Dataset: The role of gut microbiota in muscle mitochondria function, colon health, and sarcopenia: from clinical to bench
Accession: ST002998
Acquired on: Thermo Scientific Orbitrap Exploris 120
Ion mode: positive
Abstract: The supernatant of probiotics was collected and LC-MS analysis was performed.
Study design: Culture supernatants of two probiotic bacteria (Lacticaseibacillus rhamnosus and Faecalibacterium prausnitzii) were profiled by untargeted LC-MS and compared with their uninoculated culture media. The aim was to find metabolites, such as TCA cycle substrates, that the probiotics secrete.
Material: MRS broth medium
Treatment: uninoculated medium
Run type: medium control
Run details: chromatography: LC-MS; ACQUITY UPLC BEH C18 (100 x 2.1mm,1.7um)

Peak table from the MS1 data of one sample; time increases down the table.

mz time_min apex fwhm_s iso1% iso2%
416.2 2.93 6.3e5 7 - -
647.3 2.93 6.1e5 5 34 -
240.1 2.93 6.0e5 4 - -
275.1 2.94 6.4e6 3 - -
290.2 2.94 3.5e6 7 - -
380.2 2.94 2.8e6 4 - -
486.3 2.94 2.8e6 5 27 7
180.1 2.94 2.3e6 9 16 -
654.4 2.94 1.8e6 4 36 -
224.1 2.94 1.5e6 4 - -
188.1 2.94 1.4e6 5 - -
244.1 2.94 1.2e6 3 - -
254.6 2.94 1.1e6 2 - -
210.1 2.94 9.8e5 3 - -
375.2 2.94 8.5e5 4 - -
323.1 2.94 8.3e5 3 - -
337.2 2.94 7.9e5 8 - -
293.1 2.94 7.4e5 4 - -
178.1 2.94 7.3e5 6 - -
521.3 2.94 6.9e5 7 - -
494.3 2.94 6.4e5 7 35 -
399.1 2.94 6.3e5 3 - -
460.3 2.94 6.3e5 5 - -
477.3 2.94 6.2e5 4 - -
668.4 2.94 6.0e5 11 - -
296.1 2.94 5.7e5 8 - -
309.2 2.94 5.5e5 9 - -
363.2 2.94 5.3e5 3 - -
227.1 2.96 6.4e6 3 - -
443.2 2.96 3.9e6 3 20 -
402.2 2.96 3.6e6 3 - -
435.2 2.96 3.3e6 3 42 -
249.1 2.96 3.1e6 3 - -
676.4 2.96 2.4e6 3 35 -
200.1 2.96 2.0e6 3 - -
468.3 2.96 2.0e6 3 25 -
198.1 2.96 1.2e6 5 - -
446.3 2.96 1.0e6 4 19 -
431.2 2.96 9.5e5 5 - -
373.2 2.96 9.4e5 9 - -
432.2 2.96 8.9e5 7 - -
218.1 2.96 8.5e5 3 - -
157.1 2.96 7.1e5 6 - -
453.1 2.96 6.4e5 3 - -
265.1 2.96 6.0e5 4 - -
336.2 2.96 5.5e5 3 - -
222.1 2.96 5.5e5 3 - -
571.1 2.96 5.3e5 4 - -
387.0 2.97 6.3e6 3 - -
126.0 2.97 4.5e6 3 - -
472.3 2.97 3.6e6 3 23 -
353.2 2.97 3.5e6 3 26 -
388.0 2.97 2.9e6 3 - -
399.2 2.97 2.7e6 2 16 -
661.8 2.97 1.3e6 3 33 -
302.2 2.97 1.3e6 5 - -
398.0 2.97 1.2e6 4 - -
480.3 2.97 1.1e6 5 24 -
308.1 2.97 1.1e6 5 - -
251.1 2.97 1.0e6 5 - -
662.3 2.97 9.8e5 3 - -
376.2 2.97 9.0e5 2 - -
574.5 2.97 8.3e5 4 - -
501.1 2.97 7.0e5 3 - -
369.2 2.97 6.4e5 7 - -
626.1 2.97 6.3e5 3 40 -
393.2 2.97 5.3e5 9 - -
496.2 2.97 5.3e5 3 - -
340.2 2.98 3.7e6 3 15 -
159.1 2.98 1.3e6 3 - -
345.2 2.98 6.9e5 5 - -
199.1 2.98 5.8e5 8 - -
499.3 2.98 5.8e5 4 - -
550.2 2.98 5.7e5 8 51 -
692.3 2.99 3.5e6 4 41 -
223.1 2.99 3.0e6 3 - -
187.1 2.99 2.0e6 5 - -
162.1 2.99 1.7e6 8 9 -
217.1 2.99 1.5e6 5 - -
326.1 2.99 8.7e5 3 - -
423.2 2.99 8.1e5 5 - -
513.3 2.99 6.2e5 7 - -
417.2 2.99 6.2e5 6 - -
231.1 2.99 5.9e5 7 23 -
247.1 3.00 7.3e6 3 - -
300.1 3.00 5.8e6 3 13 -
169.1 3.00 4.8e6 4 10 -
347.2 3.00 2.2e6 5 - -
298.1 3.00 1.5e6 4 - -
619.3 3.00 1.4e6 3 39 -
370.2 3.00 1.1e6 5 - -
258.2 3.00 9.7e5 4 - -
753.4 3.00 8.3e5 3 - -
597.3 3.00 7.4e5 4 - -
626.4 3.00 7.2e5 3 - -
291.2 3.00 6.7e5 6 - -
263.1 3.00 6.4e5 9 - -
289.1 3.01 7.4e6 3 - -
148.1 3.01 4.8e6 3 - -
357.2 3.01 3.3e6 4 13 -
